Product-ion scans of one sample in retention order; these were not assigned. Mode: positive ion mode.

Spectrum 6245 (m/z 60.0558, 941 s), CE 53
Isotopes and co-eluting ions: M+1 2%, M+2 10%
productMz = [60.0449,60.0561,60.0812]
intensity = [149,999,208]

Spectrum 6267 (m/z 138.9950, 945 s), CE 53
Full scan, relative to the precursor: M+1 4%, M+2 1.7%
productMz = [55.6800,58.1950,73.0917,92.1107,97.2957]
intensity = [525,610,539,999,717]

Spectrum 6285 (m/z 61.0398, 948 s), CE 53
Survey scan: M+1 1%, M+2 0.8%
productMz = [61.0401,61.0846]
intensity = [999,26]

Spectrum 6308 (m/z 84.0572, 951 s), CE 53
productMz = [52.5057,56.0499,57.3029,58.7207,69.7477]
intensity = [206,999,210,198,210]

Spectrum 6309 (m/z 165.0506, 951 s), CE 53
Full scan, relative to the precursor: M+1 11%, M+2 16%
productMz = [55.8052,56.7972,79.5714,80.9412,119.0195]
intensity = [582,629,619,635,999]

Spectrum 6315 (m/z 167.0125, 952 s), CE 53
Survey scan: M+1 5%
productMz = [68.0647,68.9249,112.8785,126.0191]
intensity = [621,584,687,999]

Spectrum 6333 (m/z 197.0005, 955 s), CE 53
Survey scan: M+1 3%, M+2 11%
productMz = [66.7069,72.9373,91.9497,97.7578,103.6609,184.9646]
intensity = [340,999,416,371,368,415]

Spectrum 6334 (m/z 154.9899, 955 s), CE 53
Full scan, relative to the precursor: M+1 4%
productMz = [72.9373,73.9861,110.2499,130.1791,142.6242]
intensity = [999,807,924,879,862]

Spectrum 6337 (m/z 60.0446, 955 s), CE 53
productMz = [60.0449,60.0561,60.0812]
intensity = [177,999,228]

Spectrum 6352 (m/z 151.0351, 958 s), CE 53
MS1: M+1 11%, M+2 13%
productMz = [53.1131,63.1693,68.4078,69.5621,105.0037,139.3844]
intensity = [575,641,735,733,999,710]

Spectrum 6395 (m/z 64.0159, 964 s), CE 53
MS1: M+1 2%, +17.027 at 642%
productMz = [51.5518,54.3549,55.2167]
intensity = [999,960,916]

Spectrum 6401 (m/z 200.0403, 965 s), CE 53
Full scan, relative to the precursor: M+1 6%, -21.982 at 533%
productMz = [91.3458,99.3849,133.5372,182.8870,200.0413]
intensity = [388,421,342,404,999]

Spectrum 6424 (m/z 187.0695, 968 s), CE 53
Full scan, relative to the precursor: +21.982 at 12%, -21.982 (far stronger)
productMz = [50.3688,51.1831,56.9935,84.6190,96.4264,97.2154,103.3400,141.6195]
intensity = [716,868,769,999,992,892,910,985]

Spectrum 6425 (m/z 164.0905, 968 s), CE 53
productMz = [60.0570,88.0602,88.0649,88.0711,89.0681,99.0525,100.0559,117.0761,117.0828,118.0795]
intensity = [423,269,447,183,585,331,333,999,487,807]

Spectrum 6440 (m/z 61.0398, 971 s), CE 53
productMz = [51.4444,51.7049,54.1889,61.0401]
intensity = [14,15,17,999]

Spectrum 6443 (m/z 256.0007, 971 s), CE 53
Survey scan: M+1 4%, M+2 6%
productMz = [60.0812,74.9037,140.9753]
intensity = [999,462,875]

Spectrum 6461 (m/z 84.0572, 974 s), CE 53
productMz = [56.0499]
intensity = [999]

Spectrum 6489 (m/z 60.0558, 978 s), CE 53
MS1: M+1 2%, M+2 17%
productMz = [60.0449,60.0561,60.0812]
intensity = [155,999,202]

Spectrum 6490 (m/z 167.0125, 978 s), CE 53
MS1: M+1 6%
productMz = [94.0650,122.9879,126.0187,148.8889]
intensity = [633,591,999,680]

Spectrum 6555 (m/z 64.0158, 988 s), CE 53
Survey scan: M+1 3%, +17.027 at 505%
productMz = [57.0581,60.4656,61.1778]
intensity = [912,999,844]

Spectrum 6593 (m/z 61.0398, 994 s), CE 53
productMz = [52.6131,56.9657,61.0401]
intensity = [17,18,999]

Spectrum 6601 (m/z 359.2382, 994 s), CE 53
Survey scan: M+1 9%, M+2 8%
productMz = [61.2000,65.7400,75.0757,76.1168,91.9498,96.6007,115.3528,175.6374]
intensity = [675,644,790,576,999,765,696,650]

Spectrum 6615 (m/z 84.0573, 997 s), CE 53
productMz = [56.0500,64.0284,67.9424]
intensity = [999,233,283]

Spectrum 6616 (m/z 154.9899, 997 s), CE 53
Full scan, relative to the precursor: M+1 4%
productMz = [72.1531,72.9374,88.0828,111.1923,117.6102,124.6031,133.5220]
intensity = [442,999,416,532,541,542,581]

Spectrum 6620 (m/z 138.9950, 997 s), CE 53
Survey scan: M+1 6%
productMz = [56.9425,61.1932,63.6891,64.7697,67.2434,92.1108,104.7957,125.2424,136.8958]
intensity = [688,712,465,594,525,999,620,722,632]

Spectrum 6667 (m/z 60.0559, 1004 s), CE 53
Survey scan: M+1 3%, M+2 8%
productMz = [60.0449,60.0561,60.0813]
intensity = [163,999,200]

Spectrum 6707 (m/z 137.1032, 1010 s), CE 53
productMz = [60.0570,90.0949,137.1037]
intensity = [197,999,155]

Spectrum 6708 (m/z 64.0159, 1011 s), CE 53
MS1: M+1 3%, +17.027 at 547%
productMz = [57.9724,64.0184]
intensity = [644,999]

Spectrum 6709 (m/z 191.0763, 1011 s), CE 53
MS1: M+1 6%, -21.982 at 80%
productMz = [56.0502,68.0498,74.9382,84.0811,191.0783]
intensity = [165,240,126,999,698]

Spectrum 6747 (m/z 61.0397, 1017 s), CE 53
productMz = [50.1369,50.2459,61.0401]
intensity = [17,16,999]

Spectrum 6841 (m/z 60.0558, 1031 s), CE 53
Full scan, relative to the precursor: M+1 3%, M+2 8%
productMz = [60.0448,60.0561,60.0812]
intensity = [178,999,236]

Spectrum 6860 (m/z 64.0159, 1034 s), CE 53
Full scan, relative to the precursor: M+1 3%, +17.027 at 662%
productMz = [56.7117]
intensity = [999]

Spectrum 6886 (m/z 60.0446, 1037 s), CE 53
productMz = [60.0449,60.0561,60.0813]
intensity = [270,999,412]

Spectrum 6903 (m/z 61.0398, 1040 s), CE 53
productMz = [51.7256,58.1232,61.0401]
intensity = [16,19,999]

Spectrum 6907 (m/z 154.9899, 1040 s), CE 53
productMz = [72.9373,90.0948,99.9064,114.0922]
intensity = [369,999,203,237]

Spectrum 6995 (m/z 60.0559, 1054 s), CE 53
productMz = [60.0449,60.0561,60.0812]
intensity = [168,999,217]

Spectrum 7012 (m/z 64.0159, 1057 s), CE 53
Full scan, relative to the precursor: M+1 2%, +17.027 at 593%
productMz = [51.3360,64.0188]
intensity = [934,999]

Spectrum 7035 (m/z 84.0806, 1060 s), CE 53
productMz = [56.0500,84.0811]
intensity = [362,999]

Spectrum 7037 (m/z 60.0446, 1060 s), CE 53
productMz = [60.0449,60.0561,60.0812]
intensity = [160,999,227]

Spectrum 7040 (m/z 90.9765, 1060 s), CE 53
productMz = [51.3492,72.6042,73.0845]
intensity = [733,697,999]

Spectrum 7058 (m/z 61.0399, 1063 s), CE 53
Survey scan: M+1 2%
productMz = [61.0288,61.0401,61.0845]
intensity = [180,999,32]

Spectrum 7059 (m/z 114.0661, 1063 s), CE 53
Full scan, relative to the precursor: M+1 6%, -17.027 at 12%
productMz = [68.0498,114.0666]
intensity = [154,999]

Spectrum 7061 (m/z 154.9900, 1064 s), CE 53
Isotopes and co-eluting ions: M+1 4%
productMz = [90.0950,94.8577,108.1259,111.0918,114.0913,141.1397]
intensity = [999,418,580,515,651,501]

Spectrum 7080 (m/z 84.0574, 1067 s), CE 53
productMz = [55.0547,56.0500]
intensity = [161,999]

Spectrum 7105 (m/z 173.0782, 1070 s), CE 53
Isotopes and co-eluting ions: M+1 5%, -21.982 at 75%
productMz = [86.0967,132.1034,137.9591,173.0798]
intensity = [999,327,311,547]

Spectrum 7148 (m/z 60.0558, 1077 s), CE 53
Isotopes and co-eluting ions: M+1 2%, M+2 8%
productMz = [60.0449,60.0561,60.0812]
intensity = [186,999,255]

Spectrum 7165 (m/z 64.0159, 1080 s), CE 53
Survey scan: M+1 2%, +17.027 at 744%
productMz = [63.0788,63.8869,64.0186]
intensity = [356,422,999]

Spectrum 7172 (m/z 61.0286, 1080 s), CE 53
productMz = [50.9471,53.1680]
intensity = [841,999]

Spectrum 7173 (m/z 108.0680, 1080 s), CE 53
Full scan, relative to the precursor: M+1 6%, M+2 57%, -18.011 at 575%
productMz = [58.3586,60.6644,65.4459,66.4389,67.1917,72.3026,75.0856,86.6473]
intensity = [760,873,752,999,817,934,908,896]

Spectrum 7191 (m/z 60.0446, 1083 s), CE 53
productMz = [60.0448,60.0561,60.0812]
intensity = [198,999,244]

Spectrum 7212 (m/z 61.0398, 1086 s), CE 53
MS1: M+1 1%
productMz = [61.0289,61.0401,61.0846]
intensity = [139,999,49]

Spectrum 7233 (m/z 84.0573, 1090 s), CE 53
productMz = [52.1387,56.0500,57.2491]
intensity = [126,999,152]

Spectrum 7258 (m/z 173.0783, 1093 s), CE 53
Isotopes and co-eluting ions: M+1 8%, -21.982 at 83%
productMz = [86.0966,91.9509,132.1022,173.0794]
intensity = [999,404,460,730]

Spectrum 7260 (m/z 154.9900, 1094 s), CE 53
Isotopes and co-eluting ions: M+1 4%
productMz = [65.9257,79.9254,114.0915]
intensity = [586,710,999]

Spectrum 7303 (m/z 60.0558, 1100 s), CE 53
productMz = [60.0449,60.0561,60.0812]
intensity = [183,999,213]

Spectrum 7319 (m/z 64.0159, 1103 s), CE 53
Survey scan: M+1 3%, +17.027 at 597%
productMz = [63.0381,64.0187]
intensity = [928,999]

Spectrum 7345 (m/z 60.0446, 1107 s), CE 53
productMz = [60.0449,60.0561,60.0813]
intensity = [178,999,247]

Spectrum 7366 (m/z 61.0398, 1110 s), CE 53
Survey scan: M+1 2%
productMz = [50.1333,61.0401]
intensity = [14,999]

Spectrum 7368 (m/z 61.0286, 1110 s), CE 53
productMz = [51.1640,53.4232,61.0289]
intensity = [129,133,999]

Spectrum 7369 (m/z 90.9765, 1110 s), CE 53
productMz = [66.1058,67.5514,70.7968,73.0844,87.0880]
intensity = [695,710,824,999,967]

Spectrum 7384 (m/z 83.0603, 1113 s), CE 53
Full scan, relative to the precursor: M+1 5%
productMz = [56.0500]
intensity = [999]

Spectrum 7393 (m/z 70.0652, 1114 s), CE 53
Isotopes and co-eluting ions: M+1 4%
productMz = [66.2424,70.0655]
intensity = [34,999]

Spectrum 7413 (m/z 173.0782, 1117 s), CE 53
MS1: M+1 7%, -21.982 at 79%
productMz = [73.0853,86.0966,108.9133,117.0576,173.0789]
intensity = [333,999,295,369,423]

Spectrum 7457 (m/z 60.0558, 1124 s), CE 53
productMz = [60.0449,60.0561,60.0812]
intensity = [204,999,258]

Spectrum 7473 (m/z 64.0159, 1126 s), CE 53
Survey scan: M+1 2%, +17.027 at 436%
productMz = [55.0776,58.3079,60.2366,60.5874]
intensity = [942,999,957,868]

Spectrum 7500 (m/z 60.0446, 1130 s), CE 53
productMz = [60.0449,60.0561,60.0813]
intensity = [198,999,259]

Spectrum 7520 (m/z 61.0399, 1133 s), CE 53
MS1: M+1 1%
productMz = [61.0401,61.0847,61.4592]
intensity = [999,25,16]

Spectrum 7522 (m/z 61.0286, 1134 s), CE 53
productMz = [55.7259,61.0288]
intensity = [138,999]

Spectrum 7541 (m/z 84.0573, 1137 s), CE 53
productMz = [51.9024,56.0501,63.9250]
intensity = [184,999,181]

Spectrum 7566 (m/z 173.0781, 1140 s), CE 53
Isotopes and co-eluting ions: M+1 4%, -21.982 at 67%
productMz = [86.0968,91.9532,111.0842,132.1027]
intensity = [999,430,344,413]

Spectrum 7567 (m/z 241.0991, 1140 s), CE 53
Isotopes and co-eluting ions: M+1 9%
productMz = [54.0640,127.0128,128.0162,178.1527,241.1006]
intensity = [177,999,958,185,478]

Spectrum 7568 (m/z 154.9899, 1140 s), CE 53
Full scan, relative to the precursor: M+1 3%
productMz = [60.7023,80.3300,84.7735,111.4207,119.9735]
intensity = [814,739,774,758,999]

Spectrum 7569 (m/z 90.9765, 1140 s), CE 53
productMz = [55.4520,61.5063,73.0844]
intensity = [489,468,999]

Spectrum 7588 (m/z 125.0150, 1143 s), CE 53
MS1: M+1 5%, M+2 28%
productMz = [96.0686,103.8766,125.0155]
intensity = [859,424,999]

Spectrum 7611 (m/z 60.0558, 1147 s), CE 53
productMz = [60.0449,60.0561,60.0812]
intensity = [216,999,258]

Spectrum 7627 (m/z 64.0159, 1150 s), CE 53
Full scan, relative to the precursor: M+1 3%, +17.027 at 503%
productMz = [52.0009,64.0184]
intensity = [722,999]

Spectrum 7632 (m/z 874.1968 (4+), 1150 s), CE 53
productMz = [994.4683,1093.5642,1093.8922,1094.2332,1470.6245,1615.4247]
intensity = [270,999,448,830,301,364]

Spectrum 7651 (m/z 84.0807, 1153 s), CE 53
productMz = [56.0501,84.0811]
intensity = [589,999]

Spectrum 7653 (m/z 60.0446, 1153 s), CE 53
productMz = [60.0449,60.0561,60.0812]
intensity = [203,999,274]

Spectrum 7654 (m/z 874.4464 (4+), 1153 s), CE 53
productMz = [247.6841,264.2910,286.7986,356.3303,399.8109,744.2598,1093.2513,1093.5548,1093.8943]
intensity = [131,125,150,148,149,188,356,999,649]

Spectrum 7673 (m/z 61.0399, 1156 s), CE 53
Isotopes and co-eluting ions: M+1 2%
productMz = [56.0169,61.0401]
intensity = [15,999]

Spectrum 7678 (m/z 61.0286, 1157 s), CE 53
productMz = [61.0401,61.0847]
intensity = [999,38]

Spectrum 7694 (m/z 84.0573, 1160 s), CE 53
productMz = [51.0840,56.0500]
intensity = [200,999]

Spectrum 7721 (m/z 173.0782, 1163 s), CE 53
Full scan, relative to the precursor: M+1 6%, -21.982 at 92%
productMz = [54.7019,62.2867,76.6198,86.0967,173.0789]
intensity = [387,533,506,809,999]

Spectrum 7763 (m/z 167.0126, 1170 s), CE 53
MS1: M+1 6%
productMz = [56.9653,125.9971,126.0192,132.0168]
intensity = [570,502,999,704]

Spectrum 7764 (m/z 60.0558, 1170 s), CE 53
productMz = [60.0449,60.0561,60.0813]
intensity = [224,999,290]

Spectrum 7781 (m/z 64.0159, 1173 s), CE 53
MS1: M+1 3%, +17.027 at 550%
productMz = [58.6956,59.6978,61.1524]
intensity = [999,984,993]

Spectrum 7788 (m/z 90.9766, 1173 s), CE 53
productMz = [53.6464,63.3443,73.0843]
intensity = [624,593,999]

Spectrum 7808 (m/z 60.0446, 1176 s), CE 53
productMz = [60.0448,60.0561,60.0812]
intensity = [209,999,319]

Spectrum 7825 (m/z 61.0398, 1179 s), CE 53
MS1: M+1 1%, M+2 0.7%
productMz = [60.6247,61.0289,61.0401,61.0846]
intensity = [16,126,999,41]

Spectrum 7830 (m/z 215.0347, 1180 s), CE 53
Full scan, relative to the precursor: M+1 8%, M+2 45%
productMz = [57.0275,62.9295,70.0419,81.0450,83.0608,93.1035,171.9934,174.0093]
intensity = [345,979,435,649,638,400,999,636]

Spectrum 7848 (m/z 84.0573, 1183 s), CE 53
productMz = [56.0500]
intensity = [999]

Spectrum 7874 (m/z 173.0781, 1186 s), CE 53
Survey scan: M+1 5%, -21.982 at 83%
productMz = [83.8221,86.0966,92.4911,100.2588,103.2555,104.2156,104.2847,132.7242,134.3064,144.8948]
intensity = [524,999,578,547,616,617,541,618,675,646]

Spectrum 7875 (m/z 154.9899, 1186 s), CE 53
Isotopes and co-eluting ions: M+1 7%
productMz = [56.4292,63.3170,67.4942,76.7281,111.0915,114.0918]
intensity = [453,503,559,634,707,999]

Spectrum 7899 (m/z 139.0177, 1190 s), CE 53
productMz = [70.0663,97.9033,122.1660,136.8513]
intensity = [825,999,947,930]

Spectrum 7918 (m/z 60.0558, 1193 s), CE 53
productMz = [60.0449,60.0561,60.0812]
intensity = [239,999,311]

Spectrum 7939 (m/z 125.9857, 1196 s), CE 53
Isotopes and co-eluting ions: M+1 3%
productMz = [57.8939,111.0255]
intensity = [972,999]

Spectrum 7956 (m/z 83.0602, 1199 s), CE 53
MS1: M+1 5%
productMz = [74.0965,83.0607]
intensity = [383,999]

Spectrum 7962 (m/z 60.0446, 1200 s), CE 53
productMz = [60.0449,60.0561,60.0812]
intensity = [244,999,322]

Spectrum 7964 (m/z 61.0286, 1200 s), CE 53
productMz = [51.2520,54.8317,55.5412,61.0289]
intensity = [91,95,95,999]

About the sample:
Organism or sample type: Rattus norvegicus
Acquired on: Thermo Q Exactive Orbitrap
This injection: dose: 15 mg/kg/day; time: 3 weeks treatment; material: serum; treatment: fluoxetine; health: chronic social isolation (depression model); group: Chronic social isolation
Title: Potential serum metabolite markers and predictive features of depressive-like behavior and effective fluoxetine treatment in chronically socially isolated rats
